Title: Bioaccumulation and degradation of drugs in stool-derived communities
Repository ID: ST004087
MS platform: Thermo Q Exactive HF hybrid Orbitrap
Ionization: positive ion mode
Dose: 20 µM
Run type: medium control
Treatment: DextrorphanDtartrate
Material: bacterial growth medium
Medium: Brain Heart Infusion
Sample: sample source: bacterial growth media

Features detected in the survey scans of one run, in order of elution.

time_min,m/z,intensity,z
3.01,416.2979,1.1e6,1
3.01,489.2665,9.9e5,-
3.01,662.3170,9.2e5,-
3.01,322.1544,6.8e5,-
3.01,226.0822,6.4e5,-
3.01,429.2459,6.0e5,-
3.01,376.1461,5.9e5,-
3.01,377.2150,5.3e5,-
3.01,445.3133,5.0e5,-
3.01,458.2364,4.5e5,-
3.01,195.1514,3.9e5,-
3.01,270.1197,3.4e6,-
3.01,333.1883,1.9e6,-
3.01,649.8195,1.5e6,2
3.01,388.2919,1.5e6,1
3.01,163.1077,1.1e6,-
3.01,405.2102,8.3e5,-
3.01,414.2168,8.2e5,2
3.01,230.1682,8.1e5,-
3.01,244.1715,7.7e5,-
3.01,349.2075,6.4e5,-
3.01,225.6448,5.3e5,-
3.01,418.2050,4.7e5,-
3.01,256.6448,4.6e5,-
3.01,223.1605,4.3e5,-
3.01,459.3290,3.7e5,-
3.01,342.1410,3.6e5,-
3.01,405.7454,3.3e5,-
3.02,377.1304,3.8e6,1
3.02,338.5129,2.1e6,3
3.02,361.1831,1.5e6,-
3.02,467.7408,1.2e6,2
3.02,346.2086,1.0e6,-
3.02,277.1507,9.7e5,-
3.02,237.1758,9.6e5,-
3.02,377.2028,9.1e5,-
3.02,244.1238,7.6e5,-
3.02,409.7348,7.5e5,-
3.02,473.3451,7.2e5,-
3.02,654.3575,6.9e5,-
3.02,279.6773,6.7e5,-
3.02,287.2441,5.5e5,-
3.02,374.2150,5.2e5,-
3.02,323.2002,4.5e5,-
3.02,803.3772,4.2e5,-
3.02,301.6849,3.7e5,-
3.03,387.7126,2.6e6,2
3.03,199.1316,1.9e6,2
3.03,404.2272,1.7e6,-
3.03,194.6496,1.5e6,-
3.03,205.1184,1.5e6,-
3.03,551.2311,1.2e6,1
3.03,271.1038,1.2e6,-
3.03,215.6479,1.1e6,2
3.03,332.1930,9.6e5,-
3.03,526.7731,7.9e5,2
3.03,402.2825,7.1e5,1
3.03,618.3094,6.8e5,-
3.03,287.1773,6.6e5,2
3.03,298.6854,5.6e5,-
3.03,258.6790,5.5e5,-
3.03,363.1990,5.5e5,-
3.03,294.6768,5.1e5,-
3.03,233.1246,4.9e5,-
3.03,294.6894,4.7e5,-
3.03,487.2415,4.3e5,-
3.03,434.2233,3.6e5,-
3.03,250.1715,3.6e5,-
3.03,369.7349,3.3e5,-
3.03,315.6879,3.3e5,-
3.03,591.2939,3.9e6,2
3.03,290.1459,3.6e6,-
3.03,289.1619,3.5e6,1
3.03,325.1476,1.5e6,2
3.03,335.1927,1.4e6,1
3.03,376.2192,1.1e6,-
3.03,360.1987,7.6e5,-
3.03,383.2403,7.6e5,-
3.03,273.1736,7.2e5,-
3.03,252.1628,6.9e5,-
3.03,489.1149,5.6e5,-
3.03,525.3152,4.9e5,1
3.03,390.2104,4.4e5,-
3.03,459.2565,4.3e5,-
3.03,286.6849,3.8e5,-
3.03,433.2407,3.6e5,-
3.03,404.7301,3.4e5,-
3.03,321.2082,3.2e5,-
3.04,404.2141,3.9e6,1
3.04,518.2652,2.5e6,2
3.04,374.2763,1.3e6,-
3.04,295.1502,1.2e6,1
3.04,380.2029,9.7e5,-
3.04,213.2075,9.6e5,-
3.04,432.2204,8.9e5,-
3.04,252.1693,7.1e5,2
3.04,623.2158,6.0e5,-
3.04,272.6821,5.7e5,-
3.04,391.1939,5.5e5,-
3.04,319.1726,5.1e5,-
3.04,366.2126,4.9e5,-
3.04,307.2053,4.0e5,-
3.04,238.1552,3.7e5,-
3.04,292.1635,3.3e5,-
3.05,517.3347,3.1e6,1
3.05,146.1652,2.2e6,-
3.05,362.2035,2.0e6,-
3.05,266.1661,1.6e6,2
3.05,201.6448,1.4e6,-
3.05,363.1876,1.3e6,1
3.05,237.1635,1.1e6,-
3.05,187.6418,1.1e6,-
3.05,391.1817,7.4e5,-
3.05,410.2133,4.9e5,-
3.05,476.7109,4.6e5,2
3.05,251.6700,4.4e5,-
3.05,309.6947,4.2e5,-
3.05,382.8879,3.4e5,-
3.05,427.7096,3.2e5,-
3.06,390.1984,1.5e6,-
3.06,173.1342,8.6e5,-
3.06,238.1656,6.6e5,2
3.06,551.1948,5.7e5,-
3.06,265.6743,4.7e5,-
3.06,401.2634,4.6e5,2
3.06,518.2459,4.2e5,-
3.06,401.8955,3.9e5,-
3.06,388.7128,3.9e5,-
3.06,98.5944,3.5e5,-
3.06,280.6805,3.5e5,-
3.06,349.1721,2.0e6,1
3.06,259.6273,1.5e6,-
3.06,377.1667,6.9e5,-
3.06,200.6371,5.6e5,2
3.06,308.1587,3.9e5,-
3.06,236.1555,3.5e5,-
3.06,515.2635,3.5e5,2
3.07,491.7883,1.9e6,2
3.07,328.1941,7.4e5,3
3.07,420.7145,6.5e5,2
3.07,156.5927,6.0e5,-
3.07,300.1976,5.4e5,2
3.07,587.3095,4.4e5,-
3.07,373.1775,4.3e5,-
3.08,484.7806,4.5e5,2
3.08,475.7386,3.5e5,2
3.08,178.0711,3.5e5,-
3.08,151.0353,1.3e6,1
3.08,142.5896,6.6e5,-
3.08,201.6324,4.6e5,-
3.09,187.6292,7.3e5,-
3.09,380.2173,5.9e5,2
3.09,261.0371,4.8e5,-
3.09,173.6262,4.4e5,2
3.10,166.1138,1.4e6,2
3.10,352.1176,9.9e5,-
3.10,152.1107,9.2e5,2
3.10,346.2451,6.6e5,1
3.10,202.6346,4.9e5,-
3.10,477.7724,4.5e5,2
3.10,374.2512,3.8e5,-
3.10,143.5974,3.8e5,-
3.10,216.6320,3.6e5,-
3.11,303.2141,2.5e6,1
3.11,312.1780,4.9e5,-
3.11,216.1399,3.6e5,-
3.11,275.2080,3.6e6,1
3.11,412.2305,4.8e5,-
3.11,376.2557,4.0e5,-
3.11,230.1433,3.6e5,-
3.12,266.6583,1.2e6,2
3.12,532.3092,5.6e5,1
3.12,362.2400,3.8e5,-
3.13,357.6936,7.6e5,2
3.15,322.1749,4.6e5,2
3.15,426.2230,2.0e6,2
3.15,118.0654,1.6e6,-
3.15,380.2352,6.6e5,2
3.15,284.4844,5.7e5,3
3.17,390.7044,2.2e6,2
3.17,308.2180,4.2e5,-
3.20,260.8053,4.9e5,-
3.21,214.1007,3.9e5,-
3.22,107.0706,9.4e5,-
3.23,90.0554,3.4e6,-
3.23,72.0813,1.9e6,-
3.23,60.0450,1.1e6,-
3.26,167.0129,8.0e5,-
3.27,125.9864,1.0e6,-
3.27,159.9692,5.6e5,-
3.29,203.2231,4.4e5,1
3.30,129.1388,4.6e5,-
3.30,90.0553,3.3e6,-
3.31,141.9587,1.5e6,-
3.31,214.1013,3.7e5,-
3.31,84.9601,3.2e5,-
3.32,74.0969,1.5e6,-
3.32,72.0813,2.0e6,-
3.32,81.0175,1.1e6,-
3.33,113.9639,4.6e5,-
3.34,60.0449,1.3e6,-
3.36,242.9826,3.9e5,-
3.36,81.0174,1.2e6,1
3.37,100.0760,1.1e6,-
3.37,214.1009,3.9e5,-
3.39,90.0553,3.7e6,-
3.39,95.0495,6.4e5,1
3.39,214.0800,3.6e5,-
3.41,72.0813,2.1e6,-
3.41,214.1016,3.4e5,-
3.42,268.1041,7.9e5,-
3.43,61.0402,1.1e6,-
3.43,120.0809,9.4e5,-
3.44,118.0654,2.4e6,-
3.44,107.0705,9.9e5,-
3.46,114.0916,1.3e6,-
3.46,107.0705,1.1e6,-
3.47,182.9852,3.1e6,-
3.48,60.0449,1.3e6,-
3.50,72.0813,2.0e6,-
3.50,61.0402,1.3e6,-
3.50,81.0174,9.5e5,-
3.53,90.0553,3.3e6,-
3.53,120.0809,1.0e6,-
3.57,60.0449,1.6e6,-
3.59,88.1125,6.5e5,1
3.62,537.5356,5.8e5,-
3.62,680.4807,3.3e5,-
3.65,60.0449,1.7e6,-
3.68,118.0654,2.1e6,-
3.68,102.1280,1.2e6,-
3.69,61.0402,1.5e6,-
3.69,88.1125,7.5e5,-
3.72,74.0969,1.2e6,-
3.72,102.1280,1.3e6,-
3.72,88.1125,7.9e5,-
3.78,72.0813,1.7e6,-
3.79,102.1280,1.3e6,-
